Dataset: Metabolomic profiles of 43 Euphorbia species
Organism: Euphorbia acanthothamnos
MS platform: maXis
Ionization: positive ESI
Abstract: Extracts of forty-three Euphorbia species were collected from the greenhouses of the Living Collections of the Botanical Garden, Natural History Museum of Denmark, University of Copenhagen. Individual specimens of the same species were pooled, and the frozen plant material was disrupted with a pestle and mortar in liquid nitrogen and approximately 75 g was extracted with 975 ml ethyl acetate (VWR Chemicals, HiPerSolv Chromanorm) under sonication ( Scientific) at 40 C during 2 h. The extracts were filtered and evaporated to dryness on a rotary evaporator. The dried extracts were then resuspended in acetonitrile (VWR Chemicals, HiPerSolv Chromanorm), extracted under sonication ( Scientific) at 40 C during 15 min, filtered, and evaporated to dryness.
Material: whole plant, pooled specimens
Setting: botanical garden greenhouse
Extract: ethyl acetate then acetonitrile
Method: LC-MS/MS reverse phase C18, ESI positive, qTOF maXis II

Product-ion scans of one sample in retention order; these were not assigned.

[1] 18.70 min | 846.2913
medium:
225.0394, 296.0998, 299.0573, 313.1096, 370.1189, 846.2855
strong:
221.0807, 239.0932, 295.0998, 369.1197

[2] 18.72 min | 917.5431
weak:
533.2254, 534.2209, 535.2242, 589.2389, 590.2365, 607.2479, 621.2596, 899.5240
medium:
620.2599
strong:
917.5411

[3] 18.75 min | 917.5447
weak:
474.2003, 533.2145, 534.2219, 562.2524, 589.2388, 607.2512, 621.2644, 900.5411
medium:
620.2609
strong:
917.5396

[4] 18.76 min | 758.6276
weak:
175.1110, 397.3833, 428.3669
medium:
277.2136, 295.2224, 383.3622, 393.3482, 394.3497, 412.3587
strong:
411.3582

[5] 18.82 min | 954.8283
weak:
137.1303, 205.1932, 259.2408, 470.4039
medium:
191.1773, 219.2086, 410.3829, 486.4282
strong:
409.3811, 469.4013

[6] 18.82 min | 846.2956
medium:
167.0542, 221.0831, 225.0407, 296.1031, 299.0603, 313.1113, 370.1195
strong:
239.0938, 295.1017, 369.1203

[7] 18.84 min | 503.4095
weak:
145.0271, 178.0575, 196.0678
medium:
503.4063
strong:
177.0543, 195.0649

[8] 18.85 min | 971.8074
weak:
145.0283, 178.0567, 196.0671
medium:
504.4109
strong:
177.0543, 195.0645, 503.4082

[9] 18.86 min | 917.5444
weak:
529.2299, 590.2390, 606.2701, 620.2600, 651.2850, 661.3090, 675.2817, 884.5338
strong:
589.2449, 917.5380

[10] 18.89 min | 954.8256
weak:
137.1321, 231.2160, 470.4073, 487.4332
medium:
191.1776, 219.2056, 410.3830, 486.4294
strong:
409.3801, 469.4021

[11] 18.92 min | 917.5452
weak:
530.2236, 607.2529, 674.2670, 676.2776, 883.5312
medium:
529.2188, 590.2433, 675.2784
strong:
589.2414, 917.5402

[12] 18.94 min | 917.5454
weak:
529.2204, 530.2292, 607.2515, 676.2820, 883.5274
medium:
590.2437, 675.2753
strong:
589.2412, 917.5378
